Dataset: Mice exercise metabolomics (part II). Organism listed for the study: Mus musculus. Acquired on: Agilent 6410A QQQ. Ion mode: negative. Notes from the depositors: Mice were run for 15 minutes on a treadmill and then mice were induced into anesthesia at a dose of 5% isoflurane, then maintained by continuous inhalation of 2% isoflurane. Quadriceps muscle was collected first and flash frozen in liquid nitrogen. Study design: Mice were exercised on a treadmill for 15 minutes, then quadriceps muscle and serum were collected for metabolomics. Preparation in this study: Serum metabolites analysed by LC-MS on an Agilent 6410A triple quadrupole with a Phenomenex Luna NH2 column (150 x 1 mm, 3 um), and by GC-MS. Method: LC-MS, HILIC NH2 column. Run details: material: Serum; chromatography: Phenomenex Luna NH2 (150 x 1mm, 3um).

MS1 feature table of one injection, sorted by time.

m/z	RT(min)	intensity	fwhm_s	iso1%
559.278	17.49	1.8e3	7	30
156.992	17.51	2.2e3	41	-
806.991	17.51	1.3e3	67	-
192.910	17.52	3.5e3	16	-
283.268	17.52	2.1e3	18	-
250.867	17.52	1.7e3	11	-
328.841	17.52	1.4e3	18	-
253.028	17.52	1.3e3	8	-
134.934	17.54	2.6e3	12	-
193.061	17.54	1.4e3	12	-
175.955	17.54	1.2e3	13	-
256.890	17.54	1.0e3	21	-
292.890	17.56	2.1e3	13	-
433.301	17.56	1.9e3	29	-
346.851	17.56	1.6e3	14	-
310.893	17.56	1.5e3	9	-
190.902	17.56	1.4e3	5	-
143.114	17.56	1.3e3	10	-
384.807	17.56	1.1e3	15	-
292.885	17.57	2.1e3	8	-
290.880	17.57	2.0e3	35	-
214.927	17.57	1.5e3	10	-
285.052	17.57	1.4e3	12	-
310.832	17.59	1.9e3	17	-
192.961	17.61	2.1e3	18	-
283.272	17.61	1.9e3	9	26
330.887	17.61	1.5e3	9	-
230.864	17.61	1.3e3	14	-
141.024	17.62	2.3e3	23	-
249.030	17.62	2.0e3	11	-
247.052	17.62	1.5e3	12	-
332.856	17.62	1.2e3	8	-
336.903	17.62	1.2e3	13	-
258.929	17.62	1.1e3	10	-
408.806	17.62	1.0e3	5	-
173.964	17.64	3.6e3	14	-
220.893	17.64	3.4e3	12	-
270.883	17.64	3.2e3	15	-
138.949	17.64	2.5e3	20	-
61.994	17.64	2.3e3	18	-
176.989	17.64	1.9e3	8	-
186.981	17.64	1.4e3	11	-
204.920	17.64	1.2e3	12	-
449.293	17.64	1.1e3	32	44
248.874	17.66	2.5e3	6	-
270.938	17.66	1.8e3	13	-
177.044	17.66	1.4e3	18	-
114.932	17.67	3.1e3	25	-
59.017	17.67	3.0e3	59	-
176.052	17.67	2.9e3	9	-
116.968	17.67	2.5e3	12	-
214.939	17.69	1.4e3	10	-
176.057	17.72	3.1e3	4	-
188.915	17.74	3.1e3	4	-
192.915	17.74	2.9e3	4	-
119.028	17.74	2.3e3	4	-
157.001	17.74	2.0e3	4	-
156.955	17.74	1.8e3	4	-
177.051	17.76	1.4e3	5	-
208.076	17.77	2.2e3	8	-
1075.626	17.77	1.8e3	8	-
542.932	17.77	1.3e3	11	-
522.931	17.77	1.2e3	6	-
462.971	17.77	1.1e3	28	-
520.934	17.79	3.8e3	21	-
558.893	17.79	1.1e3	14	-
388.006	17.79	1.0e3	10	-
1183.493	17.81	3.0e3	7	-
484.974	17.81	2.1e3	29	-
285.105	17.81	1.7e3	6	-
556.900	17.81	1.6e3	18	-
618.899	17.81	1.2e3	15	-
248.874	17.81	1.1e3	13	-
230.916	17.81	1.0e3	12	-
467.000	17.82	3.7e3	22	-
247.060	17.82	2.0e3	10	-
540.935	17.82	1.4e3	5	-
292.895	17.82	1.4e3	14	-
853.000	17.84	2.6e3	23	-
518.941	17.84	1.7e3	22	-
460.913	17.84	1.5e3	31	-
272.875	17.84	1.4e3	9	-
846.913	17.84	1.3e3	25	37
234.918	17.86	1.9e3	16	-
177.044	17.86	1.5e3	23	-
500.932	17.87	1.9e3	27	-
890.959	17.87	1.4e3	23	32
815.031	17.87	1.2e3	18	-
868.975	17.89	3.8e3	23	31
391.007	17.89	1.2e3	25	-
794.991	17.89	1.1e3	14	-
255.236	17.91	3.7e3	15	-
132.939	17.91	3.4e3	15	-
446.022	17.91	3.3e3	21	-
248.977	17.91	1.8e3	10	-
157.125	17.91	1.7e3	13	-
520.999	17.91	1.5e3	15	40
906.933	17.91	1.4e3	22	36
136.038	17.91	1.3e3	18	-
193.055	17.92	1.4e3	13	-
